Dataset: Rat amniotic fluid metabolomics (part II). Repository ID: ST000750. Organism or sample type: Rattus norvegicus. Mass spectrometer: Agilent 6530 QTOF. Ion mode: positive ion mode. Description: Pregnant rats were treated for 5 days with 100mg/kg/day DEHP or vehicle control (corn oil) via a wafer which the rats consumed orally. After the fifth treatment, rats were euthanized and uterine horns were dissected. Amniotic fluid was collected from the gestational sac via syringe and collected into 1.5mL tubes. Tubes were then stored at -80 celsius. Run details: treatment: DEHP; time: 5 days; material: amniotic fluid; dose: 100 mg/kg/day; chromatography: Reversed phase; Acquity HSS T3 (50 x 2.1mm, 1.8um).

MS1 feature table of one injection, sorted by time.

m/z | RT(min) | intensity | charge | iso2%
146.957 | 24.93 | 2.9e3 | - | -
925.721 | 24.93 | 2.1e3 | 1 | -
881.755 | 24.94 | 3.4e3 | 1 | -
360.323 | 24.94 | 2.6e3 | - | -
117.956 | 24.94 | 2.3e3 | - | -
907.771 | 24.94 | 2.3e3 | - | -
877.723 | 24.94 | 2.2e3 | 1 | -
828.703 | 24.94 | 2.0e3 | - | -
851.702 | 24.94 | 2.0e3 | - | -
290.933 | 24.94 | 2.0e3 | - | -
711.553 | 24.94 | 2.0e3 | 1 | -
286.931 | 24.94 | 1.8e3 | - | -
670.559 | 24.94 | 1.8e3 | 1 | -
669.558 | 24.94 | 3.1e3 | 1 | 24
229.942 | 24.94 | 2.0e3 | - | -
142.032 | 24.94 | 1.9e3 | - | -
168.013 | 24.94 | 1.9e3 | - | -
205.989 | 24.94 | 1.8e3 | - | -
412.779 | 24.95 | 9.5e3 | 1 | -
127.957 | 24.95 | 8.3e3 | - | -
756.562 | 24.95 | 3.2e3 | - | -
792.582 | 24.95 | 3.2e3 | 1 | -
884.634 | 24.95 | 2.4e3 | - | -
770.585 | 24.95 | 2.1e3 | - | -
883.653 | 24.96 | 3.7e3 | - | -
807.568 | 24.96 | 2.4e3 | 2 | -
383.368 | 24.96 | 2.3e3 | - | -
861.659 | 24.96 | 1.9e3 | 1 | -
768.556 | 24.97 | 6.9e3 | 1 | -
403.754 | 24.97 | 6.6e3 | 2 | -
504.344 | 24.97 | 2.7e3 | 1 | -
790.541 | 24.98 | 4.0e3 | 1 | -
804.561 | 24.98 | 1.8e3 | 2 | -
902.536 | 24.99 | 4.1e3 | - | -
434.765 | 24.99 | 3.0e3 | 2 | -
986.513 | 24.99 | 2.5e3 | 1 | 46
903.521 | 24.99 | 2.2e3 | - | -
851.568 | 24.99 | 2.2e3 | - | -
912.527 | 24.99 | 6.8e3 | 1 | 52
361.168 | 24.99 | 5.9e3 | 1 | 50
619.294 | 24.99 | 4.6e3 | 1 | -
904.503 | 24.99 | 3.0e3 | 1 | -
809.052 | 24.99 | 2.9e3 | - | -
484.743 | 24.99 | 2.4e3 | - | -
343.197 | 24.99 | 1.9e3 | - | -
894.551 | 25.00 | 8.5e3 | 1 | 23
433.764 | 25.00 | 6.3e3 | 2 | -
838.558 | 25.00 | 6.0e3 | 2 | -
489.756 | 25.00 | 5.0e3 | 2 | -
476.756 | 25.00 | 3.6e3 | 2 | -
863.559 | 25.00 | 3.3e3 | 2 | -
605.319 | 25.00 | 2.3e3 | 1 | -
740.557 | 25.01 | 3.6e3 | 1 | -
884.536 | 25.01 | 3.4e3 | 1 | 74
426.775 | 25.01 | 2.3e3 | 2 | -
848.557 | 25.01 | 2.3e3 | - | -
718.574 | 25.01 | 2.1e3 | 1 | -
897.550 | 25.01 | 1.9e3 | 1 | -
770.571 | 25.03 | 2.3e3 | 1 | -
962.534 | 25.03 | 2.2e3 | - | -
559.515 | 25.03 | 1.9e3 | - | -
229.945 | 25.04 | 1.8e3 | - | -
778.615 | 25.05 | 8.6e3 | 1 | 21
826.558 | 25.05 | 2.6e3 | 2 | -
820.580 | 25.05 | 7.7e3 | 2 | -
817.576 | 25.05 | 5.8e3 | 2 | -
869.546 | 25.05 | 2.5e3 | - | -
127.956 | 25.06 | 8.2e3 | - | -
888.532 | 25.06 | 3.2e3 | 1 | -
878.550 | 25.06 | 2.8e3 | - | -
962.520 | 25.06 | 2.7e3 | 1 | 39
860.548 | 25.06 | 2.5e3 | 1 | -
880.506 | 25.06 | 2.0e3 | 1 | -
866.541 | 25.07 | 8.9e3 | 1 | 54
809.074 | 25.07 | 8.3e3 | - | -
588.532 | 25.07 | 6.9e3 | 1 | -
805.576 | 25.07 | 3.4e3 | 2 | -
888.522 | 25.07 | 3.3e3 | 1 | -
133.971 | 25.07 | 1.8e3 | - | -
876.570 | 25.08 | 9.7e3 | 1 | -
870.558 | 25.08 | 4.1e3 | 1 | -
477.757 | 25.08 | 3.4e3 | - | -
337.171 | 25.08 | 3.3e3 | - | -
421.765 | 25.08 | 3.3e3 | 2 | -
464.756 | 25.08 | 2.4e3 | 2 | -
814.559 | 25.08 | 2.2e3 | 2 | -
756.555 | 25.08 | 1.8e3 | - | -
831.634 | 25.09 | 4.1e3 | - | -
117.959 | 25.10 | 2.0e3 | - | -
963.518 | 25.10 | 1.8e3 | - | -
127.981 | 25.11 | 6.0e3 | - | -
858.598 | 25.11 | 4.6e3 | 1 | -
665.497 | 25.11 | 2.0e3 | - | -
185.112 | 25.12 | 5.5e3 | - | -
424.302 | 25.13 | 3.5e3 | - | -
437.787 | 25.13 | 3.2e3 | 2 | -
882.759 | 25.13 | 2.1e3 | - | -
318.939 | 25.13 | 2.0e3 | - | -
928.741 | 25.14 | 2.3e3 | - | -
804.625 | 25.15 | 4.2e3 | 1 | -
637.480 | 25.15 | 4.1e3 | 1 | -
836.617 | 25.15 | 2.7e3 | 1 | -
211.934 | 25.15 | 2.3e3 | - | -
370.749 | 25.15 | 6.3e3 | 2 | -
702.544 | 25.15 | 5.1e3 | 1 | -
752.561 | 25.15 | 3.3e3 | 1 | 26
724.530 | 25.15 | 2.1e3 | 1 | -
720.591 | 25.16 | 8.7e3 | 1 | 15
379.773 | 25.16 | 8.1e3 | 2 | -
395.757 | 25.17 | 4.2e3 | 2 | -
429.372 | 25.17 | 3.6e3 | 1 | -
178.949 | 25.17 | 2.0e3 | - | -
323.226 | 25.17 | 1.9e3 | - | -
100.964 | 25.17 | 1.8e3 | - | -
144.978 | 25.18 | 4.7e3 | - | -
539.407 | 25.18 | 3.7e3 | 1 | -
229.943 | 25.18 | 2.8e3 | - | -
161.971 | 25.19 | 2.3e3 | - | -
796.581 | 25.19 | 2.2e3 | - | -
827.708 | 25.20 | 3.9e3 | 1 | -
711.551 | 25.20 | 3.1e3 | 1 | -
883.769 | 25.20 | 2.6e3 | - | -
295.193 | 25.20 | 2.5e3 | - | -
205.987 | 25.20 | 2.0e3 | - | -
185.109 | 25.20 | 4.9e3 | - | -
881.754 | 25.20 | 3.7e3 | - | -
305.015 | 25.20 | 2.3e3 | - | -
295.199 | 25.20 | 2.0e3 | - | -
127.957 | 25.21 | 8.9e3 | - | -
117.956 | 25.21 | 2.0e3 | - | -
977.754 | 25.21 | 1.9e3 | 1 | 34
182.971 | 25.22 | 4.3e3 | - | -
798.543 | 25.23 | 5.0e3 | 1 | -
907.770 | 25.23 | 2.4e3 | - | -
877.721 | 25.23 | 2.3e3 | - | -
479.410 | 25.23 | 1.9e3 | - | -
814.511 | 25.23 | 1.9e3 | 1 | -
309.208 | 25.25 | 2.5e3 | - | -
304.947 | 25.25 | 2.3e3 | - | -
210.008 | 25.25 | 2.0e3 | - | -
697.581 | 25.25 | 7.7e3 | 1 | -
169.081 | 25.25 | 2.6e3 | - | -
168.017 | 25.25 | 2.0e3 | - | -
170.990 | 25.25 | 2.0e3 | - | -
286.931 | 25.25 | 1.9e3 | - | -
167.063 | 25.26 | 5.3e3 | 1 | -
255.944 | 25.26 | 1.9e3 | - | -
563.465 | 25.27 | 6.8e3 | 1 | -
191.021 | 25.27 | 2.1e3 | - | -
205.989 | 25.27 | 1.9e3 | - | -
158.996 | 25.28 | 2.6e3 | - | -
185.991 | 25.29 | 4.3e3 | - | -
713.576 | 25.29 | 2.5e3 | - | -
100.962 | 25.29 | 2.1e3 | - | -
397.383 | 25.30 | 4.6e3 | 1 | -
128.980 | 25.30 | 2.3e3 | - | -
402.769 | 25.30 | 2.0e3 | - | -
728.561 | 25.31 | 2.2e3 | - | -
318.948 | 25.31 | 1.9e3 | - | -
142.032 | 25.31 | 1.9e3 | - | -
117.959 | 25.31 | 1.9e3 | - | -
383.754 | 25.32 | 2.2e3 | - | -
826.550 | 25.32 | 1.8e3 | - | -
835.612 | 25.33 | 5.0e3 | - | -
836.609 | 25.33 | 4.3e3 | 1 | -
182.972 | 25.33 | 3.8e3 | - | -
780.621 | 25.33 | 1.9e3 | - | -
834.598 | 25.34 | 9.5e3 | - | -
812.618 | 25.34 | 5.6e3 | - | -
858.615 | 25.34 | 2.9e3 | - | -
718.606 | 25.34 | 2.7e3 | - | -
818.613 | 25.34 | 2.2e3 | 1 | -
774.546 | 25.35 | 2.4e3 | 1 | -
796.609 | 25.35 | 1.8e3 | 1 | -
752.556 | 25.35 | 5.6e3 | 1 | -
752.560 | 25.36 | 6.1e3 | 1 | -
813.623 | 25.36 | 3.1e3 | 1 | -
590.548 | 25.36 | 2.3e3 | - | -
127.962 | 25.37 | 8.0e3 | - | -
694.498 | 25.37 | 7.9e3 | - | -
765.378 | 25.37 | 6.6e3 | 1 | 52
395.756 | 25.37 | 6.4e3 | 2 | -
425.785 | 25.37 | 4.9e3 | 2 | -
722.523 | 25.37 | 3.4e3 | 1 | -
371.718 | 25.38 | 8.1e3 | 2 | -
747.409 | 25.38 | 3.2e3 | 1 | -
790.408 | 25.38 | 3.0e3 | - | -
755.351 | 25.38 | 2.3e3 | 1 | 81
437.797 | 25.38 | 2.1e3 | - | -
701.412 | 25.39 | 2.5e3 | 1 | -
142.032 | 25.41 | 1.8e3 | - | -
158.998 | 25.42 | 2.3e3 | - | -
781.606 | 25.42 | 1.8e3 | - | -
133.972 | 25.43 | 1.8e3 | - | -
305.018 | 25.44 | 2.2e3 | - | -
412.802 | 25.45 | 2.3e3 | - | -
170.991 | 25.45 | 1.8e3 | - | -
785.601 | 25.45 | 9.1e3 | - | -
786.616 | 25.45 | 3.1e3 | 1 | -
852.568 | 25.45 | 2.0e3 | 1 | -
